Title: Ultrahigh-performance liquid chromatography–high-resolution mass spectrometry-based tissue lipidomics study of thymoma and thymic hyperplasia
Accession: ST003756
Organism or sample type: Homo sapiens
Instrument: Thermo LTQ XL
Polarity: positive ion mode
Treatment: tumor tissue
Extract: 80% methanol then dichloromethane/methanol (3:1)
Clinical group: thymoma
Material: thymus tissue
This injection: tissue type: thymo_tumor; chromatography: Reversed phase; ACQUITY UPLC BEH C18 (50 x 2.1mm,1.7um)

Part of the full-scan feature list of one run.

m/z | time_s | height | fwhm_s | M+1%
759.542 | 416 | 7.5e4 | 19 | -
881.592 | 416 | 3.2e4 | 12 | 28
818.571 | 416 | 2.0e4 | 11 | -
904.555 | 416 | 1.8e4 | 11 | -
904.626 | 416 | 1.6e4 | 5 | -
810.563 | 416 | 1.3e4 | 9 | -
122.125 | 416 | 1.2e4 | 12 | -
758.479 | 416 | 3.1e4 | 10 | -
818.646 | 416 | 1.5e4 | 8 | -
758.295 | 416 | 1.1e4 | 4 | -
797.527 | 416 | 9.4e3 | 14 | -
187.126 | 416 | 8.9e3 | 11 | -
100.623 | 417 | 7.0e4 | 8 | -
198.182 | 417 | 4.6e4 | 5 | -
887.563 | 417 | 3.6e4 | 7 | 51
930.604 | 417 | 2.8e4 | 10 | 52
807.636 | 417 | 2.4e4 | 13 | -
759.448 | 417 | 1.5e4 | 16 | -
125.986 | 417 | 1.4e4 | 5 | -
758.305 | 417 | 1.3e4 | 6 | -
358.367 | 417 | 9.8e3 | 18 | -
758.633 | 418 | 7.1e4 | 14 | 44
758.704 | 418 | 2.5e4 | 16 | -
524.503 | 418 | 2.3e4 | 7 | -
627.533 | 418 | 2.0e4 | 10 | 53
430.408 | 419 | 1.7e4 | 9 | -
406.329 | 419 | 1.6e4 | 12 | -
384.336 | 419 | 8.5e3 | 9 | -
758.527 | 420 | 7.5e4 | 16 | 48
813.620 | 420 | 4.5e4 | 11 | -
759.494 | 420 | 1.7e4 | 7 | -
758.763 | 420 | 1.6e4 | 15 | -
759.660 | 420 | 1.6e4 | 12 | -
758.356 | 420 | 9.6e3 | 5 | -
759.435 | 420 | 9.0e3 | 4 | -
758.673 | 421 | 3.1e4 | 12 | -
758.408 | 421 | 1.5e4 | 20 | -
214.090 | 422 | 1.2e4 | 11 | -
758.824 | 422 | 9.7e3 | 12 | -
760.551 | 423 | 1.5e4 | 6 | -
732.534 | 423 | 1.5e4 | 11 | -
758.767 | 423 | 1.2e4 | 4 | -
767.613 | 424 | 3.8e4 | 12 | -
766.637 | 424 | 3.3e4 | 13 | 37
766.504 | 424 | 3.3e4 | 5 | -
766.486 | 424 | 2.0e4 | 11 | -
751.538 | 424 | 1.9e4 | 15 | -
766.669 | 424 | 1.7e4 | 12 | -
766.701 | 424 | 1.2e4 | 10 | -
382.331 | 424 | 1.2e4 | 22 | -
788.554 | 424 | 2.5e4 | 9 | -
786.558 | 424 | 2.4e4 | 10 | -
784.793 | 424 | 1.1e4 | 14 | -
787.142 | 424 | 1.1e4 | 4 | -
705.577 | 425 | 5.6e4 | 20 | -
198.184 | 425 | 4.7e4 | 23 | -
786.614 | 425 | 2.8e4 | 10 | -
784.757 | 425 | 2.4e4 | 12 | -
191.646 | 425 | 2.1e4 | 12 | -
785.505 | 425 | 1.9e4 | 11 | -
784.409 | 425 | 1.6e4 | 13 | 91
191.897 | 425 | 1.1e4 | 11 | -
792.553 | 426 | 6.6e4 | 13 | 47
718.565 | 426 | 4.9e4 | 9 | -
776.549 | 426 | 4.6e4 | 14 | -
844.618 | 426 | 3.4e4 | 12 | 52
429.467 | 426 | 2.4e4 | 18 | -
720.582 | 426 | 1.9e4 | 6 | -
785.681 | 426 | 1.7e4 | 14 | -
966.295 | 426 | 1.7e4 | 13 | -
618.430 | 426 | 1.6e4 | 15 | -
731.607 | 426 | 1.3e4 | 29 | -
900.553 | 426 | 1.0e4 | 20 | -
190.876 | 426 | 9.1e3 | 17 | -
283.548 | 426 | 8.8e3 | 34 | -
283.839 | 426 | 8.5e3 | 25 | -
785.565 | 427 | 7.4e4 | 13 | -
766.611 | 427 | 7.3e4 | 12 | -
766.518 | 427 | 3.2e4 | 9 | 44
766.648 | 427 | 3.1e4 | 10 | 45
785.524 | 427 | 2.9e4 | 8 | 36
785.659 | 427 | 2.7e4 | 11 | -
774.563 | 427 | 2.4e4 | 5 | -
783.594 | 427 | 2.0e4 | 7 | -
784.395 | 427 | 1.7e4 | 11 | 76
766.468 | 427 | 1.7e4 | 6 | -
785.473 | 427 | 1.6e4 | 6 | -
767.630 | 427 | 1.5e4 | 16 | -
125.986 | 427 | 1.4e4 | 14 | -
785.713 | 427 | 1.0e4 | 15 | -
784.634 | 428 | 6.5e4 | 20 | 56
762.528 | 428 | 6.4e4 | 17 | 33
784.499 | 428 | 3.4e4 | 12 | 48
766.493 | 428 | 1.6e4 | 6 | -
756.556 | 428 | 1.3e4 | 18 | -
804.588 | 428 | 1.2e4 | 13 | 51
784.691 | 429 | 4.5e4 | 10 | 40
784.418 | 429 | 2.1e4 | 7 | -
200.049 | 429 | 1.5e4 | 10 | -
703.556 | 429 | 1.2e4 | 9 | -
784.474 | 430 | 3.7e4 | 9 | 40
795.596 | 430 | 3.3e4 | 12 | -
200.052 | 430 | 2.7e4 | 5 | -
784.450 | 430 | 2.0e4 | 13 | -
766.508 | 430 | 1.9e4 | 18 | -
758.657 | 430 | 1.5e4 | 8 | -
784.441 | 430 | 1.3e4 | 7 | 127
785.724 | 430 | 1.2e4 | 12 | -
786.542 | 430 | 1.0e4 | 14 | -
823.542 | 431 | 1.2e4 | 14 | -
338.331 | 431 | 9.7e3 | 28 | -
702.580 | 431 | 9.6e3 | 9 | -
784.708 | 432 | 2.5e4 | 12 | -
784.342 | 432 | 1.2e4 | 5 | -
241.577 | 432 | 1.1e4 | 14 | -
808.629 | 432 | 1.1e4 | 4 | -
214.090 | 432 | 1.1e4 | 36 | -
730.593 | 432 | 1.1e4 | 11 | -
792.565 | 432 | 3.3e4 | 8 | -
792.614 | 432 | 2.9e4 | 10 | -
784.458 | 432 | 2.5e4 | 13 | -
809.608 | 432 | 2.4e4 | 4 | -
784.427 | 432 | 1.6e4 | 13 | -
758.694 | 432 | 1.4e4 | 6 | -
821.610 | 432 | 1.1e4 | 9 | -
494.565 | 432 | 1.1e4 | 4 | -
811.576 | 433 | 2.0e4 | 9 | -
786.628 | 433 | 1.2e4 | 7 | -
202.653 | 433 | 1.1e4 | 13 | -
758.450 | 433 | 1.1e4 | 8 | -
759.551 | 434 | 2.8e4 | 7 | -
785.541 | 434 | 2.7e4 | 8 | 30
759.625 | 434 | 1.9e4 | 9 | -
966.279 | 434 | 1.3e4 | 7 | -
705.607 | 434 | 1.1e4 | 5 | -
906.610 | 434 | 1.1e4 | 7 | -
683.543 | 434 | 8.8e3 | 13 | -
839.560 | 435 | 3.8e4 | 16 | 29
799.592 | 435 | 1.3e4 | 13 | -
122.096 | 435 | 1.3e4 | 37 | -
790.549 | 435 | 9.7e3 | 12 | -
384.337 | 435 | 9.4e3 | 16 | -
810.638 | 436 | 3.9e4 | 15 | 30
785.667 | 436 | 1.7e4 | 21 | -
810.679 | 436 | 1.7e4 | 9 | -
758.495 | 436 | 1.6e4 | 9 | -
833.585 | 436 | 1.3e4 | 37 | -
814.609 | 436 | 1.3e4 | 11 | -
810.520 | 436 | 1.2e4 | 12 | -
810.691 | 436 | 9.5e3 | 9 | -
758.625 | 437 | 1.8e4 | 7 | -
810.533 | 437 | 1.8e4 | 17 | 54
746.539 | 437 | 1.3e4 | 6 | -
833.651 | 437 | 1.0e4 | 8 | 74
780.636 | 437 | 8.8e3 | 7 | -
757.597 | 437 | 8.4e3 | 5 | -
822.598 | 438 | 7.7e4 | 12 | 44
810.566 | 438 | 3.0e4 | 12 | -
810.647 | 438 | 2.2e4 | 7 | 52
775.593 | 438 | 1.1e4 | 16 | -
756.591 | 438 | 1.0e4 | 10 | -
838.557 | 439 | 7.3e4 | 13 | -
881.592 | 439 | 6.8e4 | 12 | 28
746.610 | 439 | 1.1e4 | 4 | 59
406.328 | 440 | 2.6e4 | 8 | -
725.531 | 440 | 1.2e4 | 5 | -
187.126 | 440 | 1.1e4 | 17 | -
103.123 | 440 | 1.0e4 | 8 | -
784.729 | 440 | 9.7e3 | 6 | -
682.540 | 440 | 2.1e4 | 8 | -
116.143 | 440 | 1.5e4 | 12 | -
758.528 | 441 | 2.4e4 | 5 | -
223.149 | 441 | 9.8e3 | 29 | -
800.556 | 443 | 2.0e4 | 12 | 67
768.498 | 443 | 1.9e4 | 14 | -
827.660 | 443 | 1.6e4 | 16 | 83
614.177 | 443 | 1.2e4 | 16 | -
790.572 | 444 | 7.2e4 | 12 | -
768.527 | 444 | 4.6e4 | 14 | 50
768.690 | 444 | 2.2e4 | 13 | 61
795.564 | 444 | 2.1e4 | 7 | -
784.524 | 444 | 1.7e4 | 14 | -
884.558 | 444 | 1.3e4 | 6 | -
966.299 | 444 | 1.2e4 | 4 | -
358.368 | 444 | 1.2e4 | 32 | -
887.633 | 445 | 9.2e4 | 12 | 27
769.557 | 445 | 4.8e4 | 7 | -
784.545 | 445 | 3.2e4 | 13 | -
192.150 | 445 | 2.8e4 | 13 | -
768.387 | 445 | 1.5e4 | 5 | 116
192.401 | 445 | 1.3e4 | 12 | -
122.125 | 445 | 1.1e4 | 16 | -
740.556 | 445 | 1.0e4 | 8 | -
113.107 | 445 | 8.7e3 | 23 | -
796.635 | 446 | 2.5e4 | 4 | -
721.582 | 446 | 2.1e4 | 22 | -
601.497 | 446 | 8.9e3 | 6 | -
794.518 | 447 | 4.2e4 | 12 | 49
769.507 | 447 | 2.3e4 | 4 | -
788.560 | 447 | 1.8e4 | 9 | -
